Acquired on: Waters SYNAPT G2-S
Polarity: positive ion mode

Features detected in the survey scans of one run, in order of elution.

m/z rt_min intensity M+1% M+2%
663.446 23.28 1.3e2 - -
286.048 23.29 3.5e2 - -
398.972 23.29 2.8e2 - -
551.627 23.29 1.9e2 - -
570.458 23.29 1.6e2 - -
268.035 23.29 1.4e2 - -
183.000 23.31 3.2e2 - -
271.167 23.31 1.8e2 - -
335.340 23.31 1.7e2 - -
194.153 23.33 3.9e2 - -
611.183 23.33 3.1e2 - -
384.991 23.33 2.4e2 - -
413.261 23.33 1.9e2 - -
693.182 23.34 2.9e2 - -
257.965 23.34 2.6e2 - -
224.024 23.34 2.4e2 - -
340.988 23.34 1.6e2 - -
368.425 23.34 1.6e2 - -
406.986 23.36 2.4e2 - -
414.948 23.36 1.7e2 - -
244.980 23.36 1.5e2 - -
779.152 23.36 1.2e2 - -
258.997 23.38 3.0e2 - -
240.001 23.38 1.4e2 - -
800.245 23.41 3.9e2 76 -
384.000 23.41 2.5e2 - -
268.032 23.41 1.7e2 - -
400.973 23.41 1.6e2 - -
836.235 23.41 1.5e2 - -
399.972 23.41 1.2e2 - -
101.950 23.41 1.2e2 - -
487.504 23.42 4.5e2 24 -
301.017 23.42 3.8e2 - -
308.013 23.42 2.6e2 - -
226.179 23.42 2.3e2 - -
280.980 23.42 1.3e2 - -
526.430 23.42 1.2e2 - -
326.377 23.44 3.9e2 - -
182.997 23.44 2.5e2 - -
762.222 23.44 1.6e2 - -
346.345 23.44 1.2e2 - -
752.233 23.46 3.2e2 - -
348.325 23.46 2.0e2 - -
688.196 23.46 1.6e2 - -
198.978 23.48 3.8e2 - -
752.240 23.48 2.3e2 - -
228.006 23.49 2.2e2 - -
170.065 23.49 1.4e2 - -
465.999 23.49 1.4e2 - -
174.090 23.49 1.2e2 - -
209.155 23.51 1.5e2 - -
799.236 23.53 2.9e2 - -
187.125 23.53 1.8e2 - -
360.959 23.53 1.4e2 - -
799.246 23.54 3.8e2 - -
404.991 23.54 3.4e2 - -
710.194 23.54 3.1e2 - -
835.241 23.54 2.4e2 - -
515.547 23.54 1.9e2 - -
203.061 23.54 1.9e2 - -
278.953 23.54 1.6e2 - -
802.240 23.54 1.5e2 - -
323.990 23.56 2.7e2 - -
244.018 23.56 1.9e2 - -
160.045 23.56 1.6e2 - -
207.124 23.56 1.4e2 - -
169.133 23.58 3.1e2 - -
324.987 23.58 2.9e2 - -
280.977 23.58 1.5e2 - -
267.036 23.60 1.4e2 - -
312.191 23.60 1.3e2 - -
752.228 23.61 3.5e2 - -
165.051 23.61 3.0e2 - -
230.247 23.61 2.9e2 - -
344.982 23.61 2.2e2 - -
335.342 23.61 1.8e2 - -
399.252 23.61 1.6e2 - -
516.538 23.63 2.6e2 - -
244.978 23.63 2.3e2 - -
487.506 23.65 4.2e2 - -
800.250 23.65 2.7e2 59 58
171.148 23.65 2.3e2 - -
368.021 23.65 1.5e2 - -
612.188 23.65 1.4e2 - -
570.454 23.65 1.2e2 - -
383.997 23.68 2.5e2 - -
209.154 23.68 2.0e2 - -
836.237 23.68 1.4e2 - -
287.039 23.69 4.0e2 - -
245.016 23.69 1.6e2 - -
354.280 23.71 2.3e2 - -
161.041 23.71 2.0e2 - -
225.023 23.71 2.0e2 - -
466.001 23.71 1.2e2 - -
399.248 23.73 2.6e2 - -
280.096 23.73 2.1e2 - -
637.466 23.73 1.8e2 - -
779.147 23.74 1.7e2 46 -
226.022 23.76 2.1e2 - -
247.008 23.76 1.6e2 - -
